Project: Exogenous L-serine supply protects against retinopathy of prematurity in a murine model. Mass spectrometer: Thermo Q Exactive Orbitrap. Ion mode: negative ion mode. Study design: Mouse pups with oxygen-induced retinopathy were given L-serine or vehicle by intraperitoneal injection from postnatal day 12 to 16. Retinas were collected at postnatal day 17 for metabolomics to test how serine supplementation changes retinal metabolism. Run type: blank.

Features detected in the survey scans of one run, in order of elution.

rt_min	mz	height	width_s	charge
3.65	281.1147	1.3e4	11	-
3.65	76.9566	1.2e4	78	-
3.65	462.1852	1.2e4	25	-
3.65	125.0535	1.1e4	14	-
3.65	186.0853	1.1e4	16	-
3.65	271.0939	1.0e4	13	-
3.65	69.8729	7.1e3	12	-
3.67	94.9625	3.7e4	24	-
3.67	164.8985	2.6e4	12	-
3.67	288.0373	2.1e4	17	-
3.67	258.9201	1.9e4	175	-
3.67	203.0755	1.8e4	43	-
3.67	254.1038	1.5e4	18	-
3.67	235.0726	1.4e4	22	-
3.67	258.1101	1.3e4	8	-
3.67	194.9724	1.3e4	10	-
3.67	826.3316	1.2e4	8	-
3.67	156.0301	1.1e4	20	-
3.67	91.0131	1.1e4	16	-
3.69	171.0108	1.5e4	14	-
3.69	227.0926	1.0e4	10	-
3.71	139.0057	2.2e4	47	-
3.71	88.4656	1.5e4	20	-
3.71	109.0031	1.2e4	17	-
3.71	188.0646	1.0e4	13	-
3.71	72.0078	9.2e3	12	-
3.71	219.0988	8.5e3	13	-
3.74	166.0973	1.2e4	16	-
3.78	107.9329	2.5e4	43	-
3.78	78.3640	1.9e4	75	-
3.78	296.1256	1.8e4	101	-
3.78	118.9921	1.4e4	132	-
3.78	206.1035	1.3e4	18	-
3.78	121.0030	1.3e4	28	-
3.78	279.1103	1.2e4	17	-
3.78	239.0676	1.2e4	23	-
3.78	245.0782	1.1e4	17	-
3.78	145.0190	1.0e4	15	-
3.78	276.0995	1.0e4	25	-
3.78	238.1087	6.9e3	10	-
3.80	148.9995	2.8e4	12	-
3.80	226.0916	1.5e4	64	-
3.80	215.0755	1.3e4	8	-
3.80	309.1520	7.6e3	9	-
3.82	105.0320	1.4e4	16	-
3.82	143.0813	9.8e3	32	-
3.84	513.1639	2.9e4	98	-
3.84	129.0319	9.6e3	11	-
3.84	280.1305	9.2e3	13	-
3.87	100.9844	1.3e4	45	-
3.87	134.0079	1.3e4	22	-
3.87	254.2199	1.1e4	12	-
3.87	208.9334	1.1e4	12	-
3.89	228.0992	1.6e4	103	-
3.89	327.1902	1.3e4	14	-
3.89	258.0987	1.3e4	27	-
3.89	629.0886	8.9e3	10	-
3.89	159.0493	8.6e3	23	-
3.91	154.0397	9.1e3	19	-
3.94	209.0569	1.0e4	19	-
3.96	94.9961	3.7e4	41	-
3.98	131.0700	2.5e4	33	-
3.98	267.2321	1.6e4	17	-
3.98	73.0283	1.4e4	48	-
3.98	87.0439	1.4e4	30	-
3.98	145.0142	1.3e4	6	-
3.98	235.0727	1.3e4	11	-
3.98	396.8642	9.8e3	20	-
4.00	110.0710	1.9e4	65	-
4.00	284.1256	1.9e4	44	-
4.00	150.9965	1.8e4	23	-
4.00	201.0963	1.6e4	11	-
4.00	254.1037	1.5e4	22	-
4.00	135.9437	1.5e4	20	-
4.00	682.9255	1.5e4	12	-
4.00	93.0177	1.3e4	16	-
4.00	139.0692	1.3e4	11	-
4.00	172.0866	1.2e4	14	-
4.00	131.0622	1.0e4	30	-
4.03	92.0205	2.5e4	19	-
4.03	93.0002	2.4e4	15	-
4.03	78.3647	1.6e4	23	-
4.03	82.9529	1.3e4	72	-
4.03	157.2725	1.1e4	37	-
4.05	217.1082	1.8e4	99	-
4.05	279.1103	1.4e4	28	-
4.05	117.9274	1.3e4	14	-
4.07	278.1151	2.5e4	28	-
4.07	268.0943	2.4e4	33	-
4.07	207.0109	1.7e4	81	-
4.07	111.0380	1.4e4	84	-
4.07	193.1082	1.1e4	12	-
4.07	235.9525	1.0e4	11	-
4.07	162.0489	9.4e3	16	-
4.07	131.0078	9.0e3	54	-
4.09	84.4565	1.9e4	31	-
4.09	88.4662	1.7e4	51	-
4.09	69.8989	1.5e4	66	-
4.09	195.9046	1.5e4	19	-
4.09	573.8468	1.3e4	11	-
4.09	150.0488	1.2e4	35	-
4.09	76.9809	1.2e4	206	-
4.09	208.9334	1.1e4	11	-
4.09	161.0536	1.0e4	16	-
4.09	255.3055	9.7e3	26	-
4.09	488.9588	9.0e3	12	-
4.14	83.0432	1.3e4	78	-
4.14	103.0387	1.1e4	33	-
4.16	147.0743	1.8e4	56	-
4.16	257.2388	1.7e4	39	-
4.16	211.0806	1.1e4	24	-
4.16	145.0824	9.7e3	25	-
4.18	151.0500	3.4e4	28	-
4.18	190.0609	3.0e4	7	-
4.18	230.0673	2.4e4	16	-
4.18	136.0139	2.2e4	20	-
4.18	93.0195	2.0e4	15	-
4.18	149.0343	1.9e4	38	-
4.18	97.0031	1.8e4	40	-
4.18	259.0939	1.8e4	84	-
4.18	153.0656	1.6e4	43	-
4.18	273.1097	1.4e4	24	-
4.18	247.0939	1.3e4	12	-
4.18	219.0988	1.2e4	45	-
4.18	130.0272	1.1e4	9	-
4.18	238.0725	1.0e4	15	-
4.21	67.0289	3.5e4	40	-
4.21	83.0104	2.0e4	17	-
4.21	83.0378	1.6e4	25	-
4.21	82.0479	1.2e4	20	-
4.21	91.0131	1.1e4	17	-
4.21	118.9926	1.0e4	22	-
4.21	145.0190	1.0e4	52	-
4.23	283.1774	9.5e3	13	-
4.25	205.0831	8.7e3	16	-
4.27	245.0781	1.5e4	13	-
4.27	254.2197	1.1e4	28	-
4.29	282.1100	3.0e4	11	-
4.29	144.0474	2.4e4	12	-
4.29	181.0718	2.1e4	56	-
4.29	109.0187	1.8e4	258	-
4.29	186.0852	1.7e4	12	-
4.29	256.1193	1.3e4	37	-
4.29	311.2947	1.3e4	56	-
4.29	239.0676	1.3e4	60	-
4.29	353.8623	1.3e4	51	-
4.29	265.1197	1.2e4	36	-
4.29	462.1833	1.2e4	24	-
4.29	629.0799	1.2e4	12	-
4.29	233.9835	1.1e4	17	-
4.29	248.1142	1.0e4	16	-
4.29	190.0973	9.5e3	11	-
4.29	103.0387	8.2e3	11	-
4.32	83.0373	2.1e4	20	-
4.32	221.7958	1.7e4	31	-
4.32	157.0857	1.6e4	52	-
4.32	88.4653	1.6e4	25	-
4.32	305.1259	1.6e4	9	-
4.32	232.1192	1.6e4	57	-
4.32	125.0536	1.4e4	30	-
4.32	69.8985	1.2e4	23	-
4.32	134.8635	1.1e4	28	-
4.32	291.1103	1.0e4	9	-
4.34	282.2511	2.9e4	35	-
4.34	192.0146	2.5e4	13	-
4.34	313.1745	1.8e4	46	-
4.34	183.0104	1.4e4	75	-
4.34	100.6539	1.3e4	65	-
4.34	78.3332	1.1e4	21	-
4.34	283.3493	9.8e3	32	-
4.36	151.0692	2.9e4	21	-
4.36	176.0645	2.7e4	16	-
4.36	256.0942	2.5e4	19	-
4.36	249.0885	2.3e4	12	-
4.36	244.1193	2.1e4	17	-
4.36	103.0289	2.1e4	27	-
4.36	121.0267	2.0e4	33	-
4.36	175.0976	2.0e4	48	-
4.36	241.1196	1.7e4	85	-
4.36	254.1037	1.7e4	21	-
4.36	254.1150	1.6e4	57	-
4.36	137.0261	1.5e4	65	-
4.36	143.0473	1.5e4	40	-
4.36	258.1099	1.4e4	120	-
4.36	178.0972	1.3e4	50	-
4.36	120.0316	1.3e4	29	-
4.36	327.1898	1.3e4	53	-
4.36	108.0464	1.3e4	64	-
4.36	573.8255	1.3e4	11	-
4.36	209.0569	1.3e4	21	-
4.36	263.1041	1.3e4	15	-
4.36	221.1032	1.2e4	36	-
4.36	242.0785	1.2e4	11	-
4.36	131.0079	1.2e4	37	-
4.36	171.0299	1.1e4	15	-
4.36	224.0677	1.0e4	11	-
4.36	183.0299	9.3e3	20	-
4.36	131.0621	8.8e3	15	-
4.36	117.0275	8.4e3	9	-
4.38	181.0507	2.9e4	16	-
4.38	173.0566	1.8e4	16	-
4.38	105.0319	1.7e4	40	-
4.38	174.0853	1.6e4	85	-
4.38	129.0317	1.6e4	28	-
4.38	144.0189	1.6e4	35	-
4.38	235.0727	1.4e4	19	-
4.38	276.0995	1.3e4	19	-
4.38	148.0866	1.1e4	14	-
4.40	209.0444	1.0e4	21	-
4.40	234.9205	9.1e3	13	-
4.45	162.0488	1.1e4	11	-
4.45	161.0535	1.0e4	13	-
4.45	115.9384	8.2e3	11	-
4.49	171.1377	1.3e4	30	-
4.52	185.0649	9.3e3	9	-
4.54	117.9274	1.2e4	19	-
4.56	285.2701	2.3e4	17	-
4.56	299.1479	1.8e4	85	-
4.56	235.9524	1.1e4	13	-
4.56	204.1229	1.0e4	13	-
4.58	153.0292	2.1e4	43	-
4.58	74.0235	2.1e4	8	-
4.58	257.2388	1.6e4	46	-
4.58	573.8270	1.2e4	13	-
4.58	195.9046	1.2e4	33	-
4.58	245.0781	1.1e4	17	-
4.58	255.1583	1.0e4	107	-
4.58	247.0938	8.1e3	19	-
4.60	293.8902	1.6e4	52	-
4.60	309.1520	1.2e4	13	-
4.60	214.8316	1.2e4	21	-
4.60	353.8636	1.1e4	25	-
4.60	255.3059	9.6e3	33	-
4.60	135.9697	7.4e3	9	-
4.63	87.0440	1.2e4	23	-
4.63	76.9566	1.2e4	100	-
4.63	159.0492	1.1e4	8	-
4.65	211.0806	8.9e3	8	-
4.67	121.0030	1.6e4	57	-
4.67	103.0388	9.9e3	12	-
4.67	283.1304	8.8e3	17	-
4.69	187.0976	2.5e4	59	-
4.69	119.0395	1.0e4	9	-
4.71	153.0655	1.8e4	32	-
4.71	195.0875	1.4e4	64	-
4.71	109.0599	1.4e4	93	-
4.71	128.9405	1.3e4	12	-
4.71	273.1096	1.2e4	13	-
4.71	280.0942	1.1e4	19	-
4.71	78.3328	9.0e3	9	-
4.74	143.0812	1.4e4	29	-
4.76	264.0994	3.8e4	17	-
4.76	227.0928	1.7e4	9	-
4.76	194.9725	1.7e4	70	-
4.76	235.0726	1.5e4	56	-
4.76	211.0613	1.3e4	16	-
4.76	217.8346	1.3e4	9	-
4.76	125.0536	1.2e4	22	-
4.76	213.0962	1.1e4	10	-
4.76	190.0973	9.8e3	12	-
4.76	462.1869	9.2e3	20	-
4.80	160.0866	1.8e4	58	-
4.80	629.0805	9.2e3	7	-
4.82	94.9628	3.4e4	21	-
4.82	186.0852	1.3e4	32	-
4.82	396.8645	1.3e4	14	-
4.82	183.0105	1.2e4	13	-
4.82	171.0300	1.2e4	11	-
4.82	120.0315	1.2e4	27	-
4.82	471.1173	1.1e4	10	-
4.85	149.0818	3.6e4	96	-
4.85	162.0295	3.5e4	5	-
4.85	135.0186	3.3e4	7	-
4.85	220.0828	3.0e4	22	-
4.85	204.0514	3.0e4	7	-
4.85	114.0184	2.9e4	101	-
4.85	153.0292	2.9e4	7	-
4.85	192.0767	2.9e4	7	-
4.85	97.0031	2.8e4	7	-
4.85	217.0719	2.5e4	33	-
4.85	233.9232	2.5e4	34	-
4.85	189.0405	2.5e4	11	-
4.85	203.0674	2.0e4	67	-
4.85	195.0875	1.9e4	31	-
4.85	84.4561	1.9e4	41	-
4.85	96.0191	1.8e4	40	-
4.85	202.1086	1.7e4	20	-
4.85	198.0408	1.6e4	21	-
4.85	132.0303	1.5e4	48	-
4.85	163.0500	1.5e4	24	-
4.85	162.0407	1.4e4	51	-
4.85	201.0962	1.4e4	28	-
4.85	136.9901	1.4e4	21	-
4.85	258.0986	1.4e4	44	-
4.85	146.0476	1.3e4	22	-
4.85	92.0130	1.3e4	10	-
4.85	91.0131	1.3e4	24	-
4.85	165.0655	1.2e4	10	-
4.85	192.0513	1.1e4	13	-
4.85	242.0784	1.1e4	16	-
4.85	244.0942	1.0e4	11	-
4.87	94.9959	3.5e4	73	-
4.87	126.0659	1.7e4	65	-
4.87	151.0056	1.5e4	20	-
4.87	197.9926	1.2e4	7	-
4.89	139.0057	2.2e4	67	-
4.89	265.1197	1.6e4	21	-
4.89	102.0085	1.0e4	9	-
4.89	305.1258	8.9e3	14	-
4.91	117.9274	9.1e3	17	-
4.93	211.0807	1.5e4	12	-
4.93	150.0489	1.3e4	17	-
4.93	183.0299	1.3e4	43	-
4.93	205.0911	1.0e4	21	-
4.96	85.0031	1.2e4	18	-
4.96	176.9279	1.1e4	41	-
4.96	135.0743	8.3e3	8	-
4.98	207.0875	2.9e4	28	-
4.98	499.1485	2.7e4	37	-
4.98	84.4560	2.5e4	14	-
4.98	94.0035	2.1e4	49	-
4.98	205.1082	1.8e4	67	-
4.98	221.0296	1.8e4	29	-
4.98	226.0916	1.7e4	38	-
4.98	130.9298	1.5e4	65	-
4.98	134.8636	1.5e4	29	-
4.98	293.1261	1.5e4	9	-
4.98	148.0866	1.4e4	37	-
4.98	208.9333	1.4e4	27	-
4.98	281.1147	1.4e4	88	-
4.98	213.0962	1.2e4	8	-
4.98	130.0272	1.2e4	13	-
4.98	96.0273	1.1e4	10	-
4.98	311.2947	1.1e4	17	-
5.02	199.0976	1.9e4	57	-
5.02	203.0755	1.7e4	37	-
5.02	254.1038	1.3e4	43	-
5.02	91.0446	1.3e4	86	-
5.02	353.8594	1.1e4	30	-
5.02	161.0535	1.1e4	22	-
5.02	153.0768	1.0e4	29	-
5.02	145.0822	8.8e3	28	-
5.02	187.1661	8.5e3	5	-
5.04	236.0931	2.0e4	56	-
5.04	93.0276	1.9e4	52	-
5.04	83.0374	1.9e4	34	-
5.04	241.1196	1.8e4	30	-
5.04	173.0568	1.6e4	38	-
5.04	280.0942	1.4e4	31	-
5.04	271.0940	1.3e4	12	-
5.04	158.0584	1.3e4	24	-
5.04	108.0464	1.2e4	39	-
5.04	132.0827	1.2e4	157	-
5.04	209.0569	1.2e4	17	-
5.04	254.0786	1.1e4	9	-
5.04	167.0349	1.1e4	21	-
5.06	94.9965	2.8e4	15	-
5.06	174.0853	1.5e4	31	-
5.06	129.0319	1.2e4	16	-
5.06	273.1096	1.1e4	24	-
5.06	69.8985	1.1e4	88	-
5.06	143.0812	1.0e4	28	-
5.06	185.0649	1.0e4	11	-
5.09	208.0616	2.2e4	36	-
5.09	88.4658	1.4e4	61	-
5.09	156.0302	1.2e4	17	-
5.09	292.1307	1.1e4	13	-
5.09	166.0972	1.1e4	24	-
5.09	115.5465	1.1e4	124	-
5.11	144.0190	1.6e4	57	-
5.11	232.1192	1.2e4	17	-
5.11	74.0235	1.2e4	15	-
5.11	291.1104	1.2e4	18	-
5.11	194.0922	1.1e4	19	-
5.11	143.0475	1.1e4	13	-
5.11	279.5939	9.5e3	35	-
5.11	283.1303	9.3e3	12	-
5.11	109.0031	9.2e3	35	-
5.11	905.8765	9.2e3	30	-
5.13	107.9328	2.7e4	91	-
5.13	185.0694	2.2e4	24	-
5.13	178.0972	1.4e4	26	-
5.13	267.2320	1.4e4	79	-
5.13	102.0085	1.2e4	12	-
5.13	91.0131	1.2e4	11	-
5.13	131.0078	1.1e4	27	-
5.13	146.0476	9.2e3	10	-
5.15	217.0912	1.4e4	65	-
5.15	135.9437	1.3e4	63	-
5.15	183.0104	1.3e4	15	-
5.15	97.0031	1.2e4	12	-
5.15	471.1175	1.1e4	11	-
5.15	353.8607	1.0e4	69	-
5.15	78.3330	1.0e4	35	-
5.15	629.0819	8.2e3	26	-
5.18	134.0064	1.4e4	67	-
5.18	217.8347	1.3e4	19	-
5.18	462.1840	1.1e4	121	-
5.20	327.1898	1.3e4	11	-
5.20	197.9926	1.2e4	18	-
